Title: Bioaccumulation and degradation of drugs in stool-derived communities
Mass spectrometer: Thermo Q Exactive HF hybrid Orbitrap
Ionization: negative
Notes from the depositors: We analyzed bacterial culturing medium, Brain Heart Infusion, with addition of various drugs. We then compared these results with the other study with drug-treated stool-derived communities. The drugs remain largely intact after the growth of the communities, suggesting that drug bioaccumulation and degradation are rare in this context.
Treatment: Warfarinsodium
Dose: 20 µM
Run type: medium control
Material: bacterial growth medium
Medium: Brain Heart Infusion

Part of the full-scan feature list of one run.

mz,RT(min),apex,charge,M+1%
215.067,2.28,5.5e5,-,-
457.163,2.28,4.7e5,-,-
352.128,2.28,3.7e5,-,-
257.114,2.28,3.7e5,-,-
228.088,2.28,3.2e5,-,-
360.178,2.28,2.9e5,-,-
112.040,2.28,2.5e5,-,-
267.075,2.28,1.6e5,-,-
118.930,2.28,1.5e6,-,-
350.948,2.28,6.4e5,-,-
239.059,2.28,6.2e5,-,-
293.139,2.28,4.4e5,-,-
95.807,2.28,4.2e5,-,-
332.165,2.28,3.9e5,-,-
95.809,2.28,3.2e5,-,-
364.186,2.28,2.4e5,-,-
115.039,2.28,1.5e5,-,-
88.003,2.28,1.5e5,-,-
406.118,2.29,1.1e6,-,-
238.004,2.29,8.6e5,-,-
379.162,2.29,6.1e5,-,-
551.320,2.29,5.0e5,-,-
407.172,2.29,5.0e5,-,-
360.976,2.29,3.9e5,-,-
240.001,2.29,3.5e5,-,-
116.050,2.29,2.9e5,-,-
208.114,2.29,2.9e5,-,-
415.202,2.29,2.2e5,-,-
362.974,2.29,1.9e5,-,-
321.966,2.29,1.9e5,-,-
625.277,2.29,1.8e5,-,-
222.088,2.29,1.4e5,-,-
417.226,2.30,1.4e6,1,18
467.191,2.30,1.0e6,1,25
120.927,2.30,5.2e5,-,-
210.077,2.30,5.0e5,-,-
165.068,2.30,4.9e5,-,-
241.038,2.30,4.1e5,-,-
490.079,2.30,3.5e5,-,-
405.927,2.30,2.9e5,-,-
236.104,2.30,2.3e5,-,-
325.000,2.30,2.1e5,-,-
62.008,2.30,2.0e5,-,-
163.482,2.30,1.7e5,-,-
184.072,2.30,8.2e5,-,-
397.246,2.30,6.7e5,1,27
499.917,2.30,6.2e5,-,-
242.078,2.30,5.7e5,-,-
454.967,2.30,5.6e5,-,-
288.084,2.30,4.2e5,-,-
417.954,2.30,3.7e5,-,-
303.167,2.30,3.6e5,-,-
238.131,2.30,3.3e5,-,-
257.162,2.30,3.3e5,-,-
410.170,2.30,3.1e5,-,-
535.029,2.30,2.8e5,-,-
342.178,2.30,2.6e5,-,-
62.009,2.30,2.0e5,-,-
501.916,2.30,1.9e5,-,-
392.194,2.30,1.8e5,-,-
543.190,2.30,1.6e5,-,-
384.154,2.30,1.5e5,-,-
431.230,2.31,5.7e5,1,27
583.880,2.31,3.2e5,-,-
333.122,2.31,3.0e5,-,-
196.072,2.31,3.0e5,-,-
288.851,2.31,2.5e5,-,-
211.062,2.31,2.3e5,-,-
300.135,2.31,1.7e5,-,-
245.093,2.31,1.6e5,-,-
585.878,2.31,1.4e5,-,-
363.179,2.32,1.3e6,-,-
409.184,2.32,5.7e5,-,-
370.815,2.32,3.6e5,-,-
337.152,2.32,3.3e5,-,-
375.060,2.32,2.5e5,-,-
372.812,2.32,2.3e5,-,-
454.776,2.32,2.1e5,-,-
153.031,2.32,2.1e5,-,-
257.068,2.32,1.5e5,-,-
456.774,2.32,1.4e5,-,-
548.767,2.32,1.0e6,-,-
291.099,2.32,9.3e5,1,18
247.112,2.32,6.8e5,-,-
381.972,2.32,6.6e5,-,-
298.010,2.32,5.9e5,-,-
632.728,2.32,5.8e5,-,-
425.204,2.32,5.3e5,1,17
550.765,2.32,4.5e5,-,-
465.933,2.32,3.9e5,-,-
549.894,2.32,3.8e5,-,-
716.690,2.32,3.0e5,-,-
634.727,2.32,2.8e5,-,-
633.856,2.32,2.6e5,-,-
131.084,2.32,2.0e5,-,-
718.689,2.32,1.8e5,-,-
538.738,2.32,1.7e5,-,-
383.970,2.32,1.7e5,-,-
345.086,2.32,1.6e5,-,-
279.084,2.32,1.5e5,-,-
551.893,2.32,1.4e5,-,-
800.652,2.32,1.4e5,-,-
717.818,2.32,1.4e5,-,-
467.931,2.32,1.3e5,-,-
299.138,2.33,8.1e5,-,-
200.067,2.33,4.5e5,-,-
170.056,2.33,3.4e5,-,-
224.115,2.33,2.9e5,-,-
176.092,2.33,2.5e5,-,-
439.220,2.33,2.2e5,-,-
197.066,2.34,8.1e5,1,8
293.151,2.34,5.7e5,1,20
243.062,2.34,5.3e5,-,-
429.218,2.34,4.3e5,1,24
468.148,2.34,2.3e5,-,-
282.156,2.34,2.0e5,-,-
211.082,2.34,1.7e5,-,-
318.158,2.35,9.8e5,-,-
332.165,2.35,4.6e5,1,16
364.163,2.35,3.6e5,-,-
196.946,2.35,2.2e5,-,-
311.101,2.35,1.0e6,1,14
310.151,2.35,6.2e5,-,-
333.178,2.35,5.9e5,-,-
287.173,2.35,4.9e5,-,-
237.099,2.35,3.5e5,-,-
395.063,2.35,1.8e5,-,-
498.203,2.35,1.8e5,-,-
479.024,2.35,1.4e5,-,-
146.938,2.36,3.7e5,-,-
616.245,2.36,1.2e5,-,-
344.219,2.37,1.4e6,1,22
190.928,2.37,6.7e5,-,-
210.124,2.37,5.4e5,-,-
357.214,2.37,5.0e5,1,19
185.045,2.37,4.2e5,-,-
263.117,2.37,2.1e5,-,-
228.137,2.37,2.0e5,-,-
389.194,2.37,1.9e5,-,-
260.071,2.37,1.7e5,-,-
232.119,2.37,1.4e5,-,-
239.078,2.37,1.3e5,-,-
265.989,2.38,1.4e6,-,-
113.024,2.38,1.1e6,1,6
527.247,2.38,1.1e6,1,22
71.013,2.38,7.7e5,-,-
229.083,2.38,7.0e5,-,-
361.107,2.38,6.8e5,1,15
143.034,2.38,5.9e5,-,-
364.188,2.38,5.5e5,1,22
210.088,2.38,5.3e5,-,-
360.131,2.38,5.3e5,-,-
336.170,2.38,5.1e5,-,-
406.104,2.38,4.8e5,-,-
448.231,2.38,4.6e5,-,-
491.194,2.38,4.3e5,1,25
348.160,2.38,4.3e5,1,20
267.986,2.38,4.3e5,-,-
401.241,2.38,4.1e5,-,-
480.257,2.38,3.9e5,-,-
360.099,2.38,3.6e5,-,-
334.177,2.38,3.6e5,-,-
180.899,2.38,2.8e5,-,-
240.099,2.38,2.7e5,-,-
194.012,2.38,2.6e5,-,-
399.189,2.38,2.5e5,-,-
149.045,2.38,2.5e5,-,-
274.022,2.38,2.3e5,-,-
385.246,2.38,2.0e5,-,-
279.099,2.38,1.9e5,-,-
421.222,2.38,1.9e5,-,-
492.258,2.38,1.9e5,-,-
424.122,2.38,1.9e5,-,-
231.992,2.38,1.9e5,-,-
317.021,2.38,1.8e5,-,-
359.979,2.38,1.8e5,-,-
94.980,2.38,1.7e5,-,-
477.284,2.38,1.6e5,-,-
461.241,2.38,1.6e5,-,-
218.103,2.38,1.4e5,-,-
415.256,2.38,1.3e5,-,-
140.985,2.38,1.3e5,-,-
458.160,2.38,1.3e5,-,-
413.204,2.38,1.3e5,-,-
362.136,2.38,1.3e5,-,-
123.056,2.38,1.3e5,-,-
266.088,2.38,8.6e5,-,-
256.059,2.38,8.0e5,-,-
254.067,2.38,7.1e5,1,19
366.046,2.38,5.5e5,-,-
201.088,2.38,4.8e5,-,-
61.987,2.38,4.4e5,-,-
377.194,2.38,3.9e5,-,-
350.172,2.38,3.8e5,1,22
354.126,2.38,3.8e5,-,-
371.230,2.38,3.7e5,-,-
128.071,2.38,3.4e5,-,-
356.138,2.38,3.3e5,-,-
220.082,2.38,3.3e5,-,-
272.125,2.38,3.3e5,-,-
